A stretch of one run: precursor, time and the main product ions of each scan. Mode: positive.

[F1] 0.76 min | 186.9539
x 163.9411, int 999
x 181.9531, int 708
x 159.9679, int 615
x 141.9589, int 465
x 119.9780, int 425
x 105.9345, int 421
x 128.9532, int 417
x 118.9681, int 409
x 135.9418, int 396
x 137.9915, int 263
x 129.9304, int 251
x 165.0063, int 247
x 131.9706, int 243
x 145.9503, int 243
x 157.9714, int 239
x 97.9687, int 226
x 162.9647, int 226
x 164.9731, int 226

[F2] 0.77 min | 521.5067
x 498.4744, int 999
x 314.9034, int 643
x 358.9059, int 559
x 507.9892, int 559
x 324.9298, int 542
x 455.4006, int 542
x 479.7496, int 533
x 451.7977, int 517
x 344.8447, int 491
x 395.4758, int 474
x 486.9608, int 474
x 109.0548, int 457
x 388.8270, int 457
x 405.0045, int 457
x 461.1498, int 457
x 99.9868, int 449
x 150.9358, int 449
x 420.8304, int 449

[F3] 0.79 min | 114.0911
x 114.0893, int 999
x 97.0625, int 260
x 96.0838, int 162
x 96.9607, int 94

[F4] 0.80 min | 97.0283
x 87.0078, int 999

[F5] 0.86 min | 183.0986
x 159.9688, int 999
x 183.0996, int 890
x 97.9682, int 558
x 137.0961, int 452
x 141.9580, int 395
x 125.9795, int 300
x 127.0752, int 271
x 113.1488, int 250
x 163.0458, int 250
x 139.0371, int 246
x 161.9764, int 232
x 121.0618, int 210
x 142.9625, int 206
x 119.9990, int 203
x 138.1011, int 203
x 95.0849, int 199
x 165.0535, int 177
x 178.9902, int 177

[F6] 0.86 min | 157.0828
x 157.0864, int 999
x 145.0234, int 639
x 112.0835, int 573
x 141.0933, int 558
x 146.0474, int 543
x 116.9740, int 529
x 94.0739, int 507
x 80.0641, int 478
x 93.0663, int 433
x 114.0959, int 419
x 111.0818, int 389
x 112.8698, int 360
x 140.9540, int 323
x 139.0137, int 206

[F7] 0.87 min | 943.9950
x 943.9809, int 999
x 359.9344, int 396
x 695.6367, int 347
x 714.4802, int 323
x 461.9908, int 317
x 648.7027, int 286
x 692.9705, int 280
x 640.9692, int 262
x 495.8928, int 244
x 684.9664, int 244
x 408.1988, int 225
x 733.0695, int 201
x 882.1464, int 201
x 921.9910, int 195
x 526.9442, int 183
x 610.2046, int 177
x 806.9315, int 171
x 624.1557, int 158

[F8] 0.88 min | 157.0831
x 157.0850, int 999
x 112.0904, int 620
x 97.0651, int 591
x 112.9713, int 354
x 131.8475, int 325
x 106.0409, int 310
x 95.0791, int 305
x 116.9827, int 300
x 106.9908, int 290
x 140.1175, int 290
x 84.9570, int 285
x 128.1014, int 266
x 141.0933, int 261
x 113.0621, int 231
x 99.0744, int 212
x 134.0064, int 212
x 141.1193, int 187
x 130.1683, int 143

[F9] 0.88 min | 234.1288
x 217.1035, int 999
x 213.0636, int 694
x 217.0574, int 694
x 155.0714, int 652
x 112.9396, int 626
x 146.9955, int 500
x 173.0856, int 500
x 109.0983, int 474
x 200.0937, int 474
x 210.9651, int 474
x 211.9595, int 466
x 188.0160, int 432
x 147.0847, int 423
x 215.0880, int 415
x 228.9605, int 415
x 176.9694, int 390
x 216.0599, int 372
x 121.0356, int 119

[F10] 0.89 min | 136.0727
x 136.0764, int 999
x 88.0220, int 669
x 123.0626, int 448
x 110.9688, int 346
x 124.0238, int 134
x 113.0579, int 118

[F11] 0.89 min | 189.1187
x 189.1180, int 999
x 143.1178, int 724
x 131.9685, int 537
x 143.9927, int 516
x 147.9902, int 449
x 166.9831, int 416
x 162.0058, int 409
x 167.9532, int 389
x 152.0269, int 382
x 117.0730, int 375
x 148.9445, int 375
x 132.0781, int 362
x 152.9474, int 362
x 105.9652, int 355
x 119.0688, int 355
x 144.1228, int 349
x 146.0557, int 335
x 170.0802, int 335

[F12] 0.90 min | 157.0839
x 157.0850, int 999
x 112.0849, int 217
x 147.0557, int 204
x 132.0666, int 159
x 97.0676, int 138
x 106.0859, int 136
x 140.9519, int 123
x 139.1134, int 121
x 113.0557, int 119
x 115.0769, int 117
x 115.0044, int 111
x 95.0844, int 106
x 124.0458, int 106
x 92.9972, int 102
x 97.9891, int 87
x 139.0769, int 87
x 116.0471, int 85
x 137.0216, int 38

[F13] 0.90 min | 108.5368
x 98.5103, int 999
x 77.5005, int 635
x 87.0050, int 511
x 99.0170, int 426
x 81.0705, int 178
x 98.6633, int 54

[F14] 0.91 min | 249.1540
x 136.0733, int 999
x 204.1520, int 515
x 229.0807, int 454
x 152.0562, int 406
x 137.0681, int 381
x 99.0408, int 351
x 154.0899, int 351
x 174.0278, int 351
x 109.0630, int 327
x 215.0791, int 327
x 103.8476, int 315
x 150.1015, int 315
x 203.0202, int 303
x 204.0526, int 279
x 207.0680, int 279
x 102.1188, int 254
x 149.0998, int 248
x 211.1152, int 248

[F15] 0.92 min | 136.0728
x 136.0700, int 999
x 118.0341, int 318
x 98.0757, int 243
x 89.0619, int 200
x 104.0219, int 200
x 128.9621, int 193
x 91.0540, int 150
x 124.0546, int 150
x 83.0077, int 39

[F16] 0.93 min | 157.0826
x 157.0824, int 999
x 112.1023, int 289
x 110.0450, int 252
x 124.1543, int 211
x 141.0554, int 204
x 141.0837, int 200
x 137.0192, int 196
x 112.0834, int 192
x 110.1034, int 185
x 128.9599, int 178
x 138.9831, int 170
x 116.0063, int 159
x 140.0397, int 155

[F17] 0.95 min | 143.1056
x 143.1041, int 999
x 125.0937, int 677
x 125.1152, int 490
x 84.9598, int 483
x 120.9808, int 476
x 125.9893, int 389
x 97.0644, int 382
x 97.9673, int 329
x 126.0977, int 322
x 107.0811, int 309
x 126.0240, int 114

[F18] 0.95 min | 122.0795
x 122.0796, int 999
x 88.0230, int 866
x 111.9487, int 645
x 100.0307, int 637
x 93.0681, int 583
x 79.0181, int 557
x 101.0089, int 521
x 104.0731, int 495
x 111.0335, int 495
x 95.0461, int 486
x 105.0687, int 469
x 91.0255, int 460
x 104.9077, int 451
x 104.0036, int 407
x 84.9551, int 336
x 88.0480, int 159

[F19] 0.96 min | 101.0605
x 88.0249, int 999
x 79.0157, int 629
x 91.0312, int 385
x 97.0283, int 305
x 82.0236, int 290
x 101.0588, int 220
x 97.1173, int 165

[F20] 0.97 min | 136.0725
x 136.0728, int 999
x 124.0513, int 588
x 95.0208, int 478
x 92.9817, int 441
x 93.0699, int 323
x 97.9929, int 316

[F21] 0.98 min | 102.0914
x 102.0926, int 999
x 79.0164, int 951
x 88.0213, int 922
x 97.0290, int 674
x 93.9677, int 339
x 91.0274, int 282
x 100.0442, int 258
x 84.9588, int 239
x 91.9610, int 91

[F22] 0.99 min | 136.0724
x 136.0713, int 999
x 113.0366, int 260
x 122.0344, int 238
x 124.0479, int 225
x 127.0055, int 190
x 98.9912, int 57
x 109.0545, int 38

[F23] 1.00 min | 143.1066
x 143.1027, int 999
x 125.0969, int 858
x 132.0390, int 506
x 128.0606, int 480
x 97.0624, int 455
x 128.0291, int 429
x 97.9772, int 378
x 125.1173, int 378
x 84.9599, int 333
x 115.0426, int 320
x 84.9990, int 307
x 107.0836, int 307
x 125.9846, int 307
x 125.0551, int 275
x 126.0998, int 250

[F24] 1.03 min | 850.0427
x 807.9834, int 999
x 341.0190, int 647
x 563.9540, int 598
x 348.9684, int 573
x 153.0012, int 532
x 584.5033, int 508
x 435.9949, int 483
x 808.0916, int 467
x 576.1326, int 459
x 763.1671, int 459
x 650.0491, int 442
x 729.0908, int 442
x 742.6962, int 426
x 359.9489, int 393
x 850.0424, int 385
x 279.0250, int 377
x 474.1264, int 377
x 583.9745, int 377

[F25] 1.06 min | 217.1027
x 217.1041, int 999
x 114.0936, int 224
x 183.1049, int 199
x 106.0386, int 177
x 173.0739, int 177
x 189.0392, int 141
x 193.0048, int 135
x 194.0795, int 135
x 105.9629, int 132
x 186.0663, int 132
x 150.0136, int 110
x 173.0063, int 105
x 187.9284, int 99
x 157.0777, int 58
x 161.9938, int 17
x 199.8965, int 17

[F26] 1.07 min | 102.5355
x 88.0244, int 999
x 84.9609, int 731
x 91.0293, int 624
x 79.0168, int 522
x 97.0302, int 338
x 79.0304, int 254
x 100.0342, int 199
x 92.0945, int 139

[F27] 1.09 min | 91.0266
x 88.0233, int 999
x 79.0145, int 427

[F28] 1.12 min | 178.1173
x 178.1165, int 999
x 146.9664, int 528
x 158.9629, int 432
x 97.0663, int 387
x 84.9623, int 380
x 97.9733, int 354
x 141.0931, int 348
x 144.0028, int 348
x 161.0565, int 335
x 133.9855, int 329
x 173.0011, int 329
x 104.0117, int 251
x 138.9853, int 239
x 153.9321, int 239
x 149.0510, int 193
x 159.9761, int 187
x 150.9842, int 116
x 116.0341, int 110

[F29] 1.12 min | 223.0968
x 223.0933, int 999
x 139.1049, int 705
x 102.9883, int 670
x 153.0135, int 635
x 205.0929, int 611
x 205.0331, int 588
x 194.9861, int 553
x 166.0801, int 517
x 135.0784, int 470
x 187.9012, int 458
x 192.9927, int 317
x 103.0327, int 294
x 188.2038, int 282
x 163.0760, int 247
x 120.0794, int 165

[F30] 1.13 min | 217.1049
x 217.1036, int 999
x 157.0839, int 206
x 213.0373, int 195
x 89.0301, int 184
x 184.2110, int 173
x 95.0500, int 171
x 155.0728, int 171
x 162.0117, int 162
x 139.0792, int 151
x 183.0924, int 149
x 191.0151, int 149
x 206.0337, int 149
x 183.0150, int 146
x 181.0785, int 135
x 154.9352, int 132
x 109.1003, int 129
x 111.0860, int 129
x 79.0552, int 124

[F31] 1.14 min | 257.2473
x 257.2444, int 999
x 89.0638, int 392
x 135.0785, int 333
x 215.2073, int 318
x 85.0999, int 294
x 197.0012, int 294
x 94.1066, int 289
x 110.0993, int 289
x 240.0925, int 284
x 138.0473, int 279
x 185.0592, int 274
x 123.1243, int 260
x 233.0330, int 240
x 198.0349, int 230
x 235.0462, int 230
x 183.1737, int 215
x 124.0790, int 201
x 132.9911, int 201

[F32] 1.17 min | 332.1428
x 237.0651, int 999
x 149.0556, int 626
x 229.1198, int 579
x 219.0652, int 507
x 269.0450, int 500
x 226.0131, int 468
x 149.1362, int 444
x 212.1041, int 436
x 171.0372, int 428
x 306.9637, int 428
x 321.1137, int 428
x 150.0625, int 412
x 173.0405, int 412
x 191.0619, int 396
x 309.1513, int 396
x 326.9212, int 380
x 245.0618, int 373
x 169.1972, int 349

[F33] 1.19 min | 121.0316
x 111.0420, int 999
x 97.0301, int 867
x 84.9588, int 819
x 102.9723, int 806
x 88.0225, int 795
x 79.0146, int 566
x 116.9761, int 385

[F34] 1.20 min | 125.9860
x 97.0331, int 999
x 115.0469, int 630
x 111.9929, int 546
x 120.9808, int 479
x 75.9508, int 470
x 114.0236, int 470
x 90.9478, int 453
x 84.9602, int 411
x 97.0664, int 395
x 99.0130, int 395
x 107.0832, int 344
x 97.9890, int 201

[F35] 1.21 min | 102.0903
x 88.0226, int 999
x 79.0171, int 717
x 97.0266, int 653
x 102.0893, int 615
x 88.0499, int 197
x 91.0293, int 171
x 99.0248, int 155

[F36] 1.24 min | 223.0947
x 201.1437, int 999
x 97.9910, int 956
x 204.0524, int 898
x 150.0624, int 883
x 223.0944, int 782
x 153.0922, int 724
x 97.9713, int 709
x 187.0901, int 666
x 149.0074, int 622
x 189.0338, int 622
x 198.9506, int 622
x 169.0910, int 608
x 151.0771, int 536
x 178.1187, int 521
x 182.9800, int 521
x 194.0076, int 507
x 139.9643, int 449
x 191.0507, int 391

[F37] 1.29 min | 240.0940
x 143.0266, int 999
x 183.0977, int 970
x 234.0750, int 813
x 206.0708, int 799
x 111.0776, int 727
x 194.9059, int 727
x 114.0853, int 685
x 163.0812, int 656
x 216.0539, int 642
x 181.0839, int 613
x 161.0567, int 599
x 133.0920, int 585
x 198.9928, int 585
x 89.0638, int 571
x 160.1749, int 571
x 174.9783, int 556
x 159.9637, int 414
x 211.0429, int 400

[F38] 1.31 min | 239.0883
x 239.0866, int 999
x 163.0712, int 451
x 172.0770, int 436
x 221.1179, int 350
x 151.1091, int 330
x 179.0661, int 284
x 97.1116, int 264
x 200.0684, int 259
x 216.0482, int 254
x 109.0983, int 249
x 145.0474, int 249
x 207.0623, int 249
x 167.0708, int 233
x 181.0840, int 213
x 221.2332, int 188

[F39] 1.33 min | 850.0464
x 807.9922, int 999
x 850.0373, int 354
x 809.0355, int 350
x 675.8198, int 313
x 157.0880, int 291
x 427.3185, int 286
x 714.0447, int 268
x 236.9459, int 263
x 335.1132, int 259
x 675.9541, int 259
x 449.9444, int 254
x 550.0029, int 254
x 808.0654, int 254
x 329.9873, int 250
x 393.8051, int 250
x 661.1616, int 250
x 566.9616, int 241
x 655.9684, int 241

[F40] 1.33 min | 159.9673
x 97.9912, int 999
x 97.9676, int 720
x 100.0398, int 666
x 142.0939, int 630
x 133.0646, int 612
x 141.0508, int 594
x 115.9765, int 531
x 154.0261, int 522
x 131.9748, int 477
x 95.0850, int 468
x 144.0747, int 468
x 113.9644, int 414
x 141.9576, int 396
x 138.0241, int 279

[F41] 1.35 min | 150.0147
x 132.0029, int 999
x 150.0129, int 964
x 132.9936, int 561
x 107.0484, int 517
x 123.0803, int 482
x 146.0355, int 473
x 95.0889, int 412

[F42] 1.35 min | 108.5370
x 98.5124, int 999
x 95.0302, int 329
x 89.5054, int 190
x 100.2215, int 100
x 98.9400, int 91
x 101.7316, int 65

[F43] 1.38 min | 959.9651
x 959.9650, int 999
x 782.1325, int 620
x 957.9918, int 605
x 691.9562, int 507
x 425.0575, int 454
x 580.8914, int 454
x 591.5667, int 431
x 393.0206, int 424
x 191.0676, int 416
x 834.1844, int 416
x 422.7368, int 386
x 395.8435, int 379
x 243.0806, int 363
x 873.0192, int 356
x 387.4640, int 348
x 567.4826, int 340
x 302.9718, int 333
x 515.1740, int 333

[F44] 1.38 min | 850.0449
x 807.9906, int 999
x 809.0140, int 474
x 429.9527, int 328
x 256.9695, int 270
x 675.9755, int 266
x 184.1276, int 247
x 316.0615, int 247
x 695.9885, int 247
x 247.9427, int 243
x 522.9321, int 235
x 689.8243, int 224
x 850.0461, int 220
x 664.6627, int 204
x 615.0071, int 201
x 829.1968, int 201
x 248.9109, int 185
x 490.9431, int 185
x 648.3589, int 185

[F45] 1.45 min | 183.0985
x 183.0958, int 999
x 97.9680, int 499
x 159.9687, int 441
x 141.9561, int 236
x 113.9613, int 224
x 156.1390, int 134
x 177.8563, int 132
x 159.8179, int 130
x 137.0774, int 128
x 177.9744, int 112
x 162.0066, int 110
x 131.9752, int 106
x 147.1449, int 106
x 168.0330, int 106
x 160.0567, int 104
x 127.0751, int 100
x 162.0421, int 100
x 132.9682, int 96

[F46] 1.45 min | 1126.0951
x 188.0690, int 999
x 205.0966, int 622
x 209.0780, int 260
x 207.0593, int 256
x 207.0969, int 252
x 922.0303, int 252
x 230.9257, int 238
x 921.9888, int 213
x 837.0393, int 206
x 1001.7449, int 199
x 666.0054, int 195
x 777.9731, int 195
x 563.8886, int 188
x 1020.6771, int 185
x 207.0279, int 178
x 600.2084, int 178
x 923.9776, int 178
x 565.9628, int 174

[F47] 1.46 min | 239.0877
x 239.0912, int 999
x 151.0968, int 722
x 152.9866, int 696
x 233.1908, int 651
x 208.1248, int 642
x 109.1003, int 633
x 125.0574, int 624
x 97.0625, int 606
x 166.1725, int 606
x 227.0572, int 598
x 206.1535, int 571
x 167.0860, int 562
x 163.0635, int 526
x 193.8970, int 500
x 105.0299, int 473
x 141.0224, int 428
x 221.0734, int 401
x 179.0699, int 392

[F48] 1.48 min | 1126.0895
x 205.0958, int 999
x 921.9996, int 854
x 188.0612, int 605
x 575.8134, int 472
x 923.0063, int 442
x 811.5793, int 430
x 943.9977, int 369
x 206.1306, int 351
x 707.3824, int 351
x 652.1293, int 327
x 205.1221, int 309
x 480.5154, int 297
x 922.0508, int 291
x 456.0703, int 285
x 572.8312, int 285
x 189.0776, int 279
x 617.1031, int 279
x 534.4816, int 272

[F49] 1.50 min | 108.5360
x 98.5130, int 999
x 98.0146, int 633
x 97.0292, int 511
x 85.5166, int 465
x 87.0047, int 450
x 105.5377, int 442
x 97.5134, int 320

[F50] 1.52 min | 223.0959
x 182.9800, int 999
x 165.9777, int 961
x 133.1080, int 733
x 183.0979, int 708
x 218.0453, int 683
x 179.0831, int 607
x 95.0887, int 595
x 181.1346, int 582
x 199.9436, int 582
x 161.0112, int 556
x 206.1477, int 556
x 131.9678, int 518
x 177.9755, int 455
x 159.9686, int 430
x 182.0749, int 379

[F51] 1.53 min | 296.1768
x 257.2404, int 999
x 183.0995, int 653
x 167.0885, int 444
x 243.2173, int 431
x 113.1127, int 418
x 120.0840, int 418
x 255.0098, int 392
x 213.9783, int 366
x 235.1212, int 366
x 239.0862, int 359
x 109.0961, int 346
x 186.0909, int 346
x 181.1293, int 340
x 237.0343, int 340
x 255.2924, int 327
x 121.1098, int 320
x 184.1030, int 320
x 228.9933, int 274

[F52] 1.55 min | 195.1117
x 136.0696, int 999
x 158.9996, int 590
x 83.0222, int 540
x 136.0948, int 483
x 144.9611, int 450
x 169.0446, int 442
x 170.9522, int 442
x 118.0773, int 426
x 125.0730, int 410
x 132.0049, int 410
x 176.0950, int 401
x 135.0461, int 344
x 172.1055, int 295

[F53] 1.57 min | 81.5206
x 79.0198, int 999
x 79.5029, int 737

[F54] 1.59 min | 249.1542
x 136.0726, int 999
x 220.9962, int 275
x 152.0265, int 255
x 123.0756, int 239
x 137.0749, int 211
x 176.0552, int 203
x 208.1245, int 203
x 233.1176, int 195
x 164.9982, int 187
x 143.1072, int 171
x 244.9805, int 159
x 222.0495, int 107
x 233.0054, int 72

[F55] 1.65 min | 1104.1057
x 183.0973, int 999
x 183.1226, int 205
x 715.6917, int 187
x 543.8982, int 184
x 542.5406, int 181
x 149.9018, int 172
x 560.9044, int 169
x 478.0522, int 166
x 184.1004, int 160
x 876.6398, int 160
x 961.0750, int 157
x 753.9152, int 151
x 941.0043, int 151
x 992.0726, int 151
x 943.9900, int 145
x 181.0801, int 133
x 958.4084, int 133
x 440.9404, int 127

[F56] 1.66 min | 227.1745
x 183.1082, int 999
x 211.1032, int 481
x 115.0980, int 474
x 205.0116, int 460
x 114.1106, int 452
x 199.1299, int 401
x 169.0883, int 394
x 207.9782, int 350
x 115.0809, int 343
x 105.9342, int 335
x 118.0901, int 335
x 114.0891, int 321
x 209.0949, int 321
x 167.0627, int 117
x 183.2004, int 95
x 164.0980, int 80
x 101.1387, int 44
x 210.8318, int 44

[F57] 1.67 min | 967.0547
x 922.0261, int 999
x 922.9834, int 752
x 854.4620, int 409
x 673.9023, int 391
x 512.9641, int 355
x 321.9187, int 337
x 847.5380, int 337
x 729.0851, int 331
x 848.1110, int 331
x 455.0175, int 325
x 657.9998, int 319
x 566.9365, int 313
x 566.0612, int 301
x 279.0780, int 289
x 924.0381, int 289
x 246.9945, int 283
x 923.9924, int 283
x 135.0021, int 277

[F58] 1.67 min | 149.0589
x 149.0565, int 999
x 135.0506, int 449
x 132.0051, int 358
x 137.0446, int 358

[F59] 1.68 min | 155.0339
x 155.0316, int 999
x 137.0237, int 917
x 137.0609, int 350
x 153.0553, int 327
x 138.0962, int 321
x 138.0308, int 286
x 137.0958, int 240
x 99.0743, int 234

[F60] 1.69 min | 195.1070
x 136.0723, int 999
x 171.0586, int 424
x 179.0271, int 336
x 153.9444, int 305
x 151.1381, int 285
x 131.9682, int 280
x 158.9719, int 264
x 169.0263, int 259
x 172.0193, int 259
x 176.1423, int 259
x 89.0562, int 248
x 154.0875, int 248
x 109.1023, int 238
x 127.1489, int 124
x 159.0596, int 119
x 154.0504, int 104

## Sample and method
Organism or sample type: Homo sapiens
MS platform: maXis
Clinical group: healthy
Material: skin swab, index finger
Extract: ethanol-water (1:1)
Method: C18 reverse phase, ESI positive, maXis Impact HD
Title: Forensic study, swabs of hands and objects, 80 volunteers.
